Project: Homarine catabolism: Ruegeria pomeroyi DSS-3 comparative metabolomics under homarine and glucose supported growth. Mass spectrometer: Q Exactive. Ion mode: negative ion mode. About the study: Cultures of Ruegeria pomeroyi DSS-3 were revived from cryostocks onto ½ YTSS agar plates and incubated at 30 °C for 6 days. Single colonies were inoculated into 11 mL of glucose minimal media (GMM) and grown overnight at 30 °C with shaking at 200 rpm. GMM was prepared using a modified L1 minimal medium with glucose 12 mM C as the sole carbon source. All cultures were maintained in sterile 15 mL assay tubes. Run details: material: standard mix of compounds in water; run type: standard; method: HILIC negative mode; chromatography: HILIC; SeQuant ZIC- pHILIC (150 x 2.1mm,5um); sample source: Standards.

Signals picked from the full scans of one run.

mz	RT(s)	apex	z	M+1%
189.0762	566	4.4e5	1	13
160.0606	567	5.6e6	1	7
142.0499	567	1.1e6	-	-
383.1143	568	2.4e6	1	16
116.0705	568	5.2e5	1	7
61.9871	569	2.0e6	-	-
75.0075	570	9.3e5	-	-
96.9762	575	8.1e5	-	-
61.9871	578	2.0e6	-	-
75.0075	583	9.3e5	-	-
61.9871	586	2.1e6	-	-
61.9871	593	2.1e6	-	-
187.0605	595	1.7e6	-	-
96.9762	595	8.4e5	-	-
118.0498	596	2.2e6	1	5
75.0075	596	8.9e5	-	-
106.0399	597	3.2e6	-	-
91.0289	597	4.5e5	-	-
117.0181	598	5.8e5	-	-
80.9639	599	5.4e5	-	-
75.0075	604	8.0e5	-	-
157.0358	605	7.1e5	-	-
288.1201	611	3.0e6	-	-
218.0666	613	4.7e5	1	10
75.0075	615	8.0e5	-	-
93.0334	615	4.9e5	1	7
173.0448	616	2.5e6	1	8
347.0107	617	5.2e5	-	-
75.0075	618	8.2e5	-	-
81.0446	618	7.5e5	-	-
96.9762	622	8.5e5	-	-
61.9871	628	2.2e6	-	-
61.0166	629	4.9e5	-	-
61.9871	633	2.1e6	-	-
75.0075	633	7.6e5	-	-
94.9890	634	8.5e5	-	-
107.0351	639	7.7e5	-	-
96.9762	640	8.5e5	-	-
353.0595	641	1.9e6	1	12
75.0075	645	8.2e5	-	-
94.9794	646	2.4e7	1	0
61.9871	652	2.1e6	-	-
130.0499	652	9.7e5	1	6
131.0451	654	8.9e5	-	-
76.9688	655	2.8e6	-	-
145.0609	655	1.6e6	1	6
130.0499	656	1.0e6	-	-
75.0075	656	7.4e5	-	-
306.0765	661	5.9e5	-	-
61.9871	662	1.9e6	-	-
95.9789	662	1.3e6	-	-
96.9684	663	5.9e5	-	-
173.9567	668	8.6e5	-	-
61.9871	670	2.0e6	-	-
96.9762	670	8.7e5	-	-
81.0446	671	6.3e5	-	-
171.0056	677	9.2e5	-	-
318.0959	678	1.0e6	1	10
88.0392	678	7.8e5	-	-
130.0611	678	4.4e5	-	-
61.9871	681	2.9e6	-	-
146.0449	682	2.3e6	1	6
104.0341	683	1.0e6	-	-
61.9871	691	2.3e6	-	-
174.9539	692	6.0e5	-	-
172.9571	695	8.6e6	1	0
154.9464	695	3.1e6	-	-
232.9244	695	1.6e6	-	-
310.9021	696	7.5e5	-	-
61.9871	697	2.3e6	-	-
292.8915	700	4.6e5	-	-
132.0292	706	1.7e6	-	-
61.9871	707	2.4e6	-	-
267.0479	709	7.5e5	-	-
80.9639	710	7.1e5	-	-
75.0075	711	6.6e5	-	-
341.1089	712	3.4e6	1	15
106.0399	712	2.4e6	-	-
95.9789	713	1.2e6	-	-
132.0557	713	5.9e5	-	-
81.0446	716	7.1e5	-	-
239.0163	716	7.0e5	-	-
166.0284	723	3.8e6	1	4
131.0815	723	1.0e6	-	-
174.0876	724	7.7e5	-	-
271.1049	725	5.0e5	-	-
117.0182	727	6.3e7	1	5
73.0283	727	5.1e6	-	-
99.0075	727	1.2e6	-	-
106.0399	730	3.2e6	-	-
107.0351	730	1.2e6	-	-
83.0238	730	1.1e6	-	-
109.0395	730	9.6e5	-	-
145.0510	730	4.9e5	-	-
145.0133	735	3.0e6	1	7
96.9762	752	5.9e5	-	-
81.0446	757	5.9e5	-	-
61.0167	759	5.0e5	-	-
115.0025	760	1.3e6	-	-
291.1087	760	6.5e5	1	17
134.0462	763	7.3e5	1	6
133.0132	766	1.3e7	1	4
95.9789	766	7.2e5	-	-
61.9871	767	1.7e6	-	-
305.0879	771	1.8e6	1	17
101.0232	772	1.4e6	-	-
259.0224	772	8.5e5	1	8
95.9789	781	7.2e5	-	-
61.9871	782	1.9e6	-	-
107.0354	785	7.2e5	-	-
289.1154	794	6.9e5	1	11
95.9789	794	6.8e5	-	-
81.0446	796	5.8e5	-	-
75.0075	797	4.4e5	-	-
61.9871	802	1.7e6	-	-
83.0238	802	9.2e5	-	-
109.0395	802	7.2e5	-	-
81.0446	802	5.8e5	-	-
61.9871	807	1.7e6	-	-
61.9871	811	1.7e6	-	-
81.0446	813	6.2e5	-	-
106.0399	818	3.7e6	1	6
107.0351	818	1.1e6	-	-
109.0395	818	9.2e5	1	6
132.0557	818	7.6e5	1	7
91.0289	818	6.5e5	-	-
145.0510	818	4.6e5	1	14
95.9790	824	5.7e5	-	-
270.9254	826	7.6e5	-	-
252.9146	827	6.4e5	-	-
81.0446	829	6.2e5	-	-
174.9367	834	3.0e6	-	-
216.9090	836	5.6e5	-	-
61.9871	838	3.4e6	-	-
116.9274	838	2.6e6	-	-
194.9053	838	1.5e6	-	-
117.0182	838	1.3e6	-	-
172.9572	838	1.1e6	-	-
118.9409	838	5.3e5	-	-
90.9701	838	4.8e5	-	-
96.9589	840	4.9e7	1	0
194.9269	840	8.7e6	-	-
196.9227	840	8.2e5	-	-
109.0395	841	1.1e6	-	-
145.0510	841	7.2e5	-	-
68.0130	841	5.9e5	-	-
75.0075	841	5.6e5	-	-
106.0399	849	3.4e6	-	-
107.0351	849	1.1e6	-	-
132.0557	849	7.3e5	1	10
61.9952	851	5.7e6	-	-
62.9961	851	4.6e6	-	-
88.9868	851	2.4e6	-	-
80.9639	851	7.0e5	-	-
264.9425	855	9.6e5	-	-
166.9743	857	1.3e6	1	3
109.0395	857	9.8e5	-	-
81.0446	857	6.3e5	-	-
78.9578	858	9.1e5	-	-
244.9522	858	5.5e5	-	-
111.0075	865	6.0e5	-	-
66.0085	872	7.2e5	-	-
109.0395	872	6.4e5	-	-
173.0084	874	1.1e7	1	7
85.0283	874	1.7e6	1	6
111.0076	875	1.1e6	1	8
129.0183	876	3.6e6	1	6
81.0446	877	5.8e5	-	-
83.0238	891	7.8e5	-	-
172.9572	892	1.8e6	-	-
154.9465	896	5.8e5	-	-
191.0191	898	3.4e6	1	7
80.9639	898	4.7e5	-	-
109.0395	904	7.4e5	-	-
107.0355	908	6.2e5	-	-
80.9639	917	5.2e5	-	-
80.9639	923	6.6e5	-	-
81.0446	924	4.9e5	-	-
90.9701	937	4.7e5	-	-
83.0238	942	7.8e5	-	-
194.9053	942	4.8e5	-	-
116.9274	943	1.1e6	-	-
117.0182	948	7.4e5	-	-
101.0232	950	1.0e6	-	-
80.9639	951	5.2e5	-	-
90.9701	951	4.9e5	-	-
81.0446	956	4.9e5	-	-
83.0238	957	9.1e5	-	-
109.0395	959	7.5e5	-	-
132.0557	959	5.6e5	-	-
116.9274	968	9.6e5	-	-
107.0355	968	6.4e5	-	-
101.0232	971	7.9e5	-	-
109.0395	972	8.9e5	-	-
90.9701	975	5.1e5	-	-
116.9274	976	9.5e5	-	-
76.9688	976	5.9e5	-	-
101.0232	984	8.8e5	-	-
96.9589	989	5.0e5	-	-
90.9701	991	4.6e5	-	-
